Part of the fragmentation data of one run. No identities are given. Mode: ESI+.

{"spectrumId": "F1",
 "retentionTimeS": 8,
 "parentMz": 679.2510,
 "productMz": [337.104, 338.107, 365.136, 366.140],
 "ab": [51, 9, 100, 26]}

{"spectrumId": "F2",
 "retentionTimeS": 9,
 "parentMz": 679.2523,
 "productMz": [337.104, 338.108, 365.136, 366.137, 367.138],
 "ab": [52, 10, 100, 19, 3]}

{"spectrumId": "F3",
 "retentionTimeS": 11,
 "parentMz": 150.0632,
 "productMz": [77.040, 95.050, 96.053, 105.035, 106.036],
 "ab": [26, 32, 3, 100, 7]}

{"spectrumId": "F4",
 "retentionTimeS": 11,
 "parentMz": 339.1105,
 "productMz": [105.033, 149.011, 163.073, 215.024, 337.105],
 "ab": [24, 5, 14, 4, 100]}

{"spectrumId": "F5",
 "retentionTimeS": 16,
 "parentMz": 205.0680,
 "productMz": [84.045, 85.028, 96.045, 97.029, 98.061, 100.076, 101.010, 109.028, 119.020, 126.055, 126.091, 131.020, 138.054, 144.065, 145.035, 158.131, 160.046, 161.029, 163.044, 173.031, 184.043, 202.057],
 "ab": [29, 15, 51, 22, 30, 80, 14, 14, 27, 44, 14, 15, 100, 64, 25, 13, 24, 18, 16, 15, 16, 19]}

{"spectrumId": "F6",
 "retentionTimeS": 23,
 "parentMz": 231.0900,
 "productMz": [70.067, 84.045, 96.081, 98.061, 110.976, 114.055, 114.091, 116.072, 120.065, 124.075, 142.086, 143.089, 170.083, 188.128, 193.002, 229.155],
 "ab": [26, 6, 10, 4, 3, 9, 3, 5, 4, 4, 100, 11, 3, 3, 3, 91]}

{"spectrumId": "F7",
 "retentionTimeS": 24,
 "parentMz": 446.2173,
 "productMz": [86.097, 132.102, 133.105, 149.060, 226.069],
 "ab": [48, 100, 6, 12, 4]}

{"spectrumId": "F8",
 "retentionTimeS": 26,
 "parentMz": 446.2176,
 "productMz": [86.097, 87.100, 132.102, 133.105, 149.059, 150.064, 233.078],
 "ab": [55, 3, 100, 6, 13, 4, 3]}

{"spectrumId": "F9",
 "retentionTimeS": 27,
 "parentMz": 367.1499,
 "productMz": [130.066, 144.080, 146.060, 156.081, 158.097, 160.076, 168.080, 170.060, 182.060, 184.075, 188.070, 202.087, 212.070, 228.066, 229.097, 230.081, 247.108, 254.081, 258.113, 314.101, 332.113, 350.124],
 "ab": [20, 48, 11, 73, 14, 26, 23, 40, 31, 56, 33, 43, 19, 14, 19, 100, 10, 10, 16, 10, 25, 12]}

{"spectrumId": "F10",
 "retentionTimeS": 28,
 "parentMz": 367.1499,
 "productMz": [130.065, 144.081, 146.060, 156.081, 157.085, 158.096, 160.076, 168.081, 170.060, 182.060, 184.076, 188.071, 202.086, 212.071, 228.065, 229.097, 230.081, 231.084, 247.108, 258.112, 332.113, 350.124],
 "ab": [18, 52, 13, 79, 12, 12, 28, 26, 42, 34, 61, 32, 48, 27, 13, 20, 100, 13, 12, 19, 24, 13]}

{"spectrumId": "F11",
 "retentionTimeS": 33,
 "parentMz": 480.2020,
 "productMz": [103.054, 120.081, 121.085, 131.049, 149.060, 166.086, 167.091],
 "ab": [3, 100, 11, 3, 10, 88, 8]}

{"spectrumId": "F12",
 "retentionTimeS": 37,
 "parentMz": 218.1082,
 "productMz": [77.037, 94.061, 95.049, 95.063, 105.035, 106.038, 156.139, 179.004, 197.013, 215.022, 218.108],
 "ab": [18, 16, 17, 19, 37, 17, 27, 45, 52, 100, 57]}

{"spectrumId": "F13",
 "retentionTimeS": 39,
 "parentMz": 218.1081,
 "productMz": [95.060, 105.036, 156.136, 179.002, 197.014, 215.023, 218.111],
 "ab": [26, 59, 23, 74, 82, 100, 19]}

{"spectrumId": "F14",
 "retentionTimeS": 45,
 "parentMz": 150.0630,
 "productMz": [67.054, 77.040, 95.049, 105.035, 106.048],
 "ab": [3, 22, 25, 100, 4]}

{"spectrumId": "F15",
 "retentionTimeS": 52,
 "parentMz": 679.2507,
 "productMz": [337.105, 338.108, 365.136, 366.139],
 "ab": [56, 11, 100, 20]}

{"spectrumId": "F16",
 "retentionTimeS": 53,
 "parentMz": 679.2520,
 "productMz": [337.106, 338.109, 365.136, 366.140],
 "ab": [55, 12, 100, 21]}

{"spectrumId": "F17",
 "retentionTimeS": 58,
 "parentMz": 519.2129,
 "productMz": [144.081, 146.059, 159.093, 188.071, 189.075, 205.097, 337.104, 338.103],
 "ab": [3, 8, 3, 100, 12, 25, 16, 4]}

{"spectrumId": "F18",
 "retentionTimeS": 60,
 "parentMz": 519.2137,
 "productMz": [146.059, 159.093, 188.071, 189.073, 205.097, 206.101, 337.105, 338.108],
 "ab": [11, 5, 100, 12, 20, 4, 17, 4]}

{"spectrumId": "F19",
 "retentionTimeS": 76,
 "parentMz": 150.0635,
 "productMz": [77.041, 95.050, 105.035, 106.039, 121.026],
 "ab": [19, 25, 100, 7, 3]}

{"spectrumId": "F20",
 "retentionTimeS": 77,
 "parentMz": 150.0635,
 "productMz": [77.040, 95.049, 96.054, 105.035, 106.038],
 "ab": [19, 24, 4, 100, 7]}

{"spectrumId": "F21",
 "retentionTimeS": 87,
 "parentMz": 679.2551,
 "productMz": [337.105, 338.109, 365.137, 366.141],
 "ab": [52, 15, 100, 20]}

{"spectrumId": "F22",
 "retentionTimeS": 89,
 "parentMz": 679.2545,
 "productMz": [337.107, 338.108, 365.137, 366.142],
 "ab": [52, 11, 100, 22]}

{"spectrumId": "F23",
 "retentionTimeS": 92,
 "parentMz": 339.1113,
 "productMz": [105.035, 163.076, 215.026, 337.107],
 "ab": [26, 15, 6, 100]}

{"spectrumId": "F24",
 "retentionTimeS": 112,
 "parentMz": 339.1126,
 "productMz": [105.034, 163.078, 197.014, 261.031, 337.106, 339.111],
 "ab": [27, 18, 4, 6, 100, 7]}

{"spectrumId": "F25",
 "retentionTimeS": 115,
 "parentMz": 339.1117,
 "productMz": [95.052, 105.034, 163.077, 235.050, 337.105, 339.111],
 "ab": [5, 22, 20, 11, 100, 9]}

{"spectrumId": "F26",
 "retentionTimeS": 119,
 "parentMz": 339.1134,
 "productMz": [105.035, 151.041, 163.076, 199.029, 235.055, 337.107, 339.113],
 "ab": [39, 5, 23, 4, 4, 100, 5]}

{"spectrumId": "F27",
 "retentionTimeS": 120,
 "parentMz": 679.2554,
 "productMz": [337.107, 338.110, 365.139, 366.140],
 "ab": [49, 11, 100, 23]}

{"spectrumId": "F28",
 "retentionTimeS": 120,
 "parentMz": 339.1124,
 "productMz": [105.035, 163.076, 217.035, 233.035, 235.049, 337.106],
 "ab": [28, 17, 5, 6, 5, 100]}

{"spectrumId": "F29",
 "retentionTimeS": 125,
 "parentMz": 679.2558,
 "productMz": [337.107, 338.110, 365.139, 366.141],
 "ab": [53, 9, 100, 21]}

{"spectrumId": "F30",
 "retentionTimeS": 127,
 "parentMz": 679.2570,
 "productMz": [337.107, 338.109, 365.139, 366.143, 367.143],
 "ab": [50, 11, 100, 19, 3]}

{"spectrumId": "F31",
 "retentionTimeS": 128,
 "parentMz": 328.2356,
 "productMz": [89.061, 103.039, 105.035, 133.087, 147.065, 149.061, 280.165, 283.181],
 "ab": [11, 35, 30, 9, 5, 100, 7, 6]}

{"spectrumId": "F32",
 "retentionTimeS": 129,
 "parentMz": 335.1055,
 "productMz": [105.036, 106.037, 133.017, 149.061, 150.065, 151.031, 163.030, 177.045, 181.039, 195.054, 197.016, 207.053, 217.107, 221.073, 233.071, 235.050, 251.083, 265.101, 275.112, 276.118, 277.101, 333.117],
 "ab": [26, 8, 3, 59, 33, 4, 7, 7, 5, 6, 4, 10, 5, 9, 7, 5, 14, 6, 47, 12, 8, 100]}

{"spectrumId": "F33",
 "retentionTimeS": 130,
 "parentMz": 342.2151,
 "productMz": [103.041, 105.035, 106.040, 123.045, 163.077, 164.080, 203.064, 217.040],
 "ab": [3, 100, 7, 3, 75, 7, 4, 6]}

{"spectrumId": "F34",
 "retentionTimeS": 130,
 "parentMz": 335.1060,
 "productMz": [105.035, 106.037, 149.060, 150.064, 177.044, 207.056, 221.073, 233.070, 251.083, 275.112, 276.114, 277.100, 333.118, 335.108],
 "ab": [12, 4, 19, 12, 3, 5, 4, 5, 4, 48, 4, 3, 100, 5]}

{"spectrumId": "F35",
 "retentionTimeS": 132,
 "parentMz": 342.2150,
 "productMz": [89.061, 103.038, 105.035, 106.037, 133.086, 153.055, 163.077, 164.082, 181.052, 185.081, 217.040],
 "ab": [4, 9, 100, 9, 3, 4, 96, 7, 4, 4, 6]}

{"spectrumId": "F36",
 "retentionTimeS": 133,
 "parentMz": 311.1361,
 "productMz": [87.046, 89.061, 103.040, 103.076, 104.043, 105.035, 147.064, 149.061, 163.098],
 "ab": [11, 9, 100, 4, 4, 36, 4, 87, 4]}

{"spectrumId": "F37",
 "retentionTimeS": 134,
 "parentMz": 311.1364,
 "productMz": [87.045, 89.060, 103.040, 103.079, 105.035, 131.071, 133.087, 147.070, 149.061, 175.098],
 "ab": [6, 9, 100, 4, 36, 5, 7, 5, 81, 4]}

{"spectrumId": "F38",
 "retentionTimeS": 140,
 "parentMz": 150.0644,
 "productMz": [77.040, 95.051, 105.036, 106.040],
 "ab": [19, 30, 100, 10]}

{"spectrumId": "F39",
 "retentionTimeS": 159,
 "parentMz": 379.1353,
 "productMz": [261.134, 319.140, 320.143, 377.146],
 "ab": [5, 57, 9, 100]}

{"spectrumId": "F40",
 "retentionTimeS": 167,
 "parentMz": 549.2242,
 "productMz": [70.067, 110.072, 145.103, 147.082, 153.094, 158.032, 166.103, 171.060, 187.110, 188.113, 193.094, 195.088, 225.118, 231.104, 233.080, 235.093, 239.117, 283.150, 337.108, 338.109, 347.127, 365.144],
 "ab": [5, 12, 3, 4, 3, 4, 4, 3, 25, 3, 3, 3, 3, 3, 14, 6, 5, 3, 100, 21, 3, 5]}

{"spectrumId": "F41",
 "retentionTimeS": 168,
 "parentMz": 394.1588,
 "productMz": [124.087, 149.061, 216.091, 217.094, 240.093, 241.095, 272.092, 300.113, 301.117],
 "ab": [16, 19, 100, 21, 43, 17, 13, 38, 19]}

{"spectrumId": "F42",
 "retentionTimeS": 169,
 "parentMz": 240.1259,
 "productMz": [95.051, 105.043, 109.067, 111.035, 126.056, 127.061, 165.043, 197.007, 240.125],
 "ab": [8, 6, 5, 11, 100, 6, 3, 3, 33]}

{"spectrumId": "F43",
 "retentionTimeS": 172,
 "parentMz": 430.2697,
 "productMz": [86.097, 87.045, 89.061, 103.041, 125.002, 131.073, 133.087, 147.067, 163.099, 177.114, 184.076, 185.079, 191.096, 330.246, 385.210, 430.269],
 "ab": [5, 4, 16, 32, 7, 7, 23, 4, 4, 10, 100, 7, 4, 4, 5, 6]}

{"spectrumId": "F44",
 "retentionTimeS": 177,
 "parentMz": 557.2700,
 "productMz": [116.072, 130.098, 158.093, 175.121, 176.123, 284.203, 337.108, 382.174, 441.291, 442.293, 459.303, 460.309, 477.313, 539.258, 540.262, 557.270],
 "ab": [7, 3, 7, 100, 6, 8, 4, 7, 12, 3, 29, 6, 9, 9, 4, 36]}

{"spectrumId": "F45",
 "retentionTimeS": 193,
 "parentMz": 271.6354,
 "productMz": [100.992, 119.004, 137.015, 139.053, 145.019, 148.061, 161.067, 163.030, 174.074, 181.041, 183.081, 189.046, 196.089, 205.095, 207.057, 218.104, 225.068, 227.106, 233.073, 249.122, 251.083, 252.087],
 "ab": [24, 9, 13, 17, 22, 9, 40, 61, 12, 69, 22, 33, 21, 20, 100, 9, 22, 30, 61, 54, 83, 11]}

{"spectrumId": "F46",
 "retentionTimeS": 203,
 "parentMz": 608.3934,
 "productMz": [87.046, 89.061, 131.072, 133.088, 134.091, 175.099, 177.115, 178.118, 221.141, 265.168, 267.161, 309.195, 591.366, 592.370, 608.395],
 "ab": [6, 63, 5, 100, 7, 4, 38, 4, 7, 4, 6, 3, 19, 6, 7]}

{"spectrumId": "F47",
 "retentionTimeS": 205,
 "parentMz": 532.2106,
 "productMz": [122.029, 145.103, 155.087, 157.103, 159.119, 197.134, 209.135, 211.151, 215.180, 221.135, 237.165, 251.181, 253.199, 267.161, 268.163, 277.198, 278.201, 295.210, 296.213, 327.182, 416.231, 515.184],
 "ab": [26, 24, 15, 44, 41, 15, 16, 20, 16, 14, 13, 23, 33, 60, 14, 52, 14, 100, 23, 39, 14, 26]}

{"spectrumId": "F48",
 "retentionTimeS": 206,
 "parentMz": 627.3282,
 "productMz": [103.041, 133.087, 285.134, 363.144, 363.182, 365.141, 365.196, 366.142, 367.143, 367.179, 367.211, 478.003, 504.247, 542.018, 560.027, 569.321, 570.325, 611.258, 623.035, 624.044, 625.045, 627.329],
 "ab": [1, 1, 3, 1, 1, 6, 1, 2, 1, 2, 1, 1, 2, 1, 1, 4, 1, 2, 1, 12, 3, 100]}

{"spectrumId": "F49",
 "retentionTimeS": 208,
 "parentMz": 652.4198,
 "productMz": [87.046, 89.061, 131.071, 133.088, 134.091, 175.099, 177.114, 178.117, 221.141, 265.167, 309.193, 337.109, 338.113, 635.393, 636.397, 652.420],
 "ab": [5, 55, 6, 100, 8, 7, 43, 4, 10, 4, 3, 26, 5, 26, 8, 15]}

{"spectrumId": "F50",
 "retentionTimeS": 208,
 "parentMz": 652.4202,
 "productMz": [87.046, 89.061, 90.065, 131.072, 133.088, 134.091, 175.099, 177.115, 178.118, 221.141, 337.109, 338.112, 635.393, 636.398, 652.420],
 "ab": [5, 56, 3, 4, 100, 7, 4, 41, 4, 9, 44, 8, 19, 6, 10]}

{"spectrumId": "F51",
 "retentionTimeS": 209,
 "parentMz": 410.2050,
 "productMz": [80.052, 94.067, 105.071, 119.087, 121.103, 131.087, 133.102, 143.087, 145.104, 147.119, 157.104, 159.120, 173.136, 213.165, 251.182, 253.198, 271.208, 294.222, 312.237, 313.241, 330.246, 410.205],
 "ab": [43, 16, 16, 17, 29, 17, 41, 21, 34, 27, 58, 31, 15, 17, 18, 84, 16, 25, 100, 27, 26, 71]}

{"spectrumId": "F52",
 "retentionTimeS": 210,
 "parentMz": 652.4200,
 "productMz": [89.061, 103.041, 133.087, 177.115, 263.085, 309.173, 337.110, 338.112, 339.115, 343.040, 469.217, 635.397],
 "ab": [12, 7, 14, 5, 3, 3, 100, 19, 3, 3, 5, 3]}

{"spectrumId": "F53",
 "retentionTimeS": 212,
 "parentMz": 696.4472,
 "productMz": [87.046, 89.061, 117.093, 131.071, 133.088, 134.091, 175.099, 177.115, 178.117, 221.141, 265.168, 309.194, 511.225, 679.421, 680.423, 696.447],
 "ab": [7, 53, 3, 5, 100, 7, 8, 50, 5, 11, 5, 5, 3, 22, 8, 20]}

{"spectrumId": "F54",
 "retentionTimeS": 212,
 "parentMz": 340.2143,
 "productMz": [73.030, 89.063, 95.053, 99.045, 102.070, 105.035, 109.066, 124.083, 125.063, 133.087, 135.082, 139.077, 145.104, 149.097, 162.071, 163.078, 177.114, 181.052, 227.062, 245.075, 263.083, 338.115],
 "ab": [20, 51, 7, 7, 10, 100, 12, 9, 10, 17, 8, 8, 7, 11, 13, 86, 8, 33, 8, 12, 15, 9]}

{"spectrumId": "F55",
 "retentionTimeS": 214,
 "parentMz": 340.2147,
 "productMz": [93.072, 95.085, 105.035, 109.069, 109.103, 122.066, 123.085, 133.103, 135.084, 137.064, 140.048, 145.103, 149.101, 151.116, 159.083, 162.064, 163.078, 164.080, 181.053, 263.087, 338.109, 338.206],
 "ab": [7, 7, 100, 6, 8, 6, 7, 6, 11, 7, 10, 7, 15, 7, 7, 8, 82, 7, 27, 7, 8, 8]}

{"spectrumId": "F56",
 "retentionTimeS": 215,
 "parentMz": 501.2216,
 "productMz": [119.087, 133.103, 143.088, 145.103, 147.118, 157.103, 159.117, 169.103, 195.118, 197.135, 199.150, 209.135, 227.144, 235.152, 243.141, 303.212, 321.225, 322.226, 339.237, 349.221, 367.230, 385.243],
 "ab": [27, 34, 32, 67, 36, 32, 30, 27, 31, 54, 34, 40, 26, 34, 34, 43, 100, 32, 55, 58, 86, 28]}

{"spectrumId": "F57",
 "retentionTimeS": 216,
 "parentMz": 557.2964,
 "productMz": [143.088, 147.118, 148.006, 153.094, 159.120, 181.052, 241.198, 249.115, 250.116, 313.111, 345.138, 459.328, 460.330, 477.337, 478.342, 479.344, 518.232, 554.255, 555.253],
 "ab": [3, 5, 3, 3, 4, 14, 5, 7, 4, 8, 11, 49, 15, 100, 28, 7, 3, 14, 11]}

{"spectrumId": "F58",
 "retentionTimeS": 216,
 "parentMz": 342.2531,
 "productMz": [69.073, 87.046, 87.082, 89.062, 93.071, 105.035, 105.071, 106.038, 107.074, 117.093, 131.109, 133.088, 137.062, 140.048, 163.077, 164.080, 177.115, 178.120, 181.051, 182.055, 283.176, 325.224],
 "ab": [4, 5, 18, 100, 3, 70, 5, 5, 4, 3, 24, 33, 5, 5, 60, 8, 15, 4, 33, 3, 6, 7]}

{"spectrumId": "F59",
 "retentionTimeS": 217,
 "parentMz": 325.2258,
 "productMz": [87.082, 89.061, 93.072, 99.046, 105.071, 110.073, 121.068, 121.102, 123.080, 131.109, 133.089, 135.083, 147.119, 149.096, 151.079, 163.114, 169.037, 177.120, 181.052, 193.135, 307.210, 323.192],
 "ab": [25, 100, 7, 13, 9, 9, 7, 7, 7, 10, 23, 7, 6, 13, 7, 10, 8, 7, 7, 7, 21, 7]}

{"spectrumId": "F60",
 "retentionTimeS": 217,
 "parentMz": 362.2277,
 "productMz": [105.035, 163.077, 185.111, 199.088, 199.125, 200.097, 213.105, 214.111, 227.122, 228.092, 241.099, 255.116, 256.117, 271.111, 272.115, 273.127, 274.131, 283.111, 284.114, 301.122, 302.125, 333.148],
 "ab": [10, 14, 6, 7, 16, 18, 16, 6, 20, 7, 9, 37, 8, 7, 4, 100, 19, 29, 7, 43, 7, 6]}

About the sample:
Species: Homo sapiens
Acquired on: maXis
Preparation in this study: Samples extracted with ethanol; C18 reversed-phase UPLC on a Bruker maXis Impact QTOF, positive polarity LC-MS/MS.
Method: C18 RP-UPLC maXis Impact positive mode
Material: feces
Clinical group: healthy late preterm infant
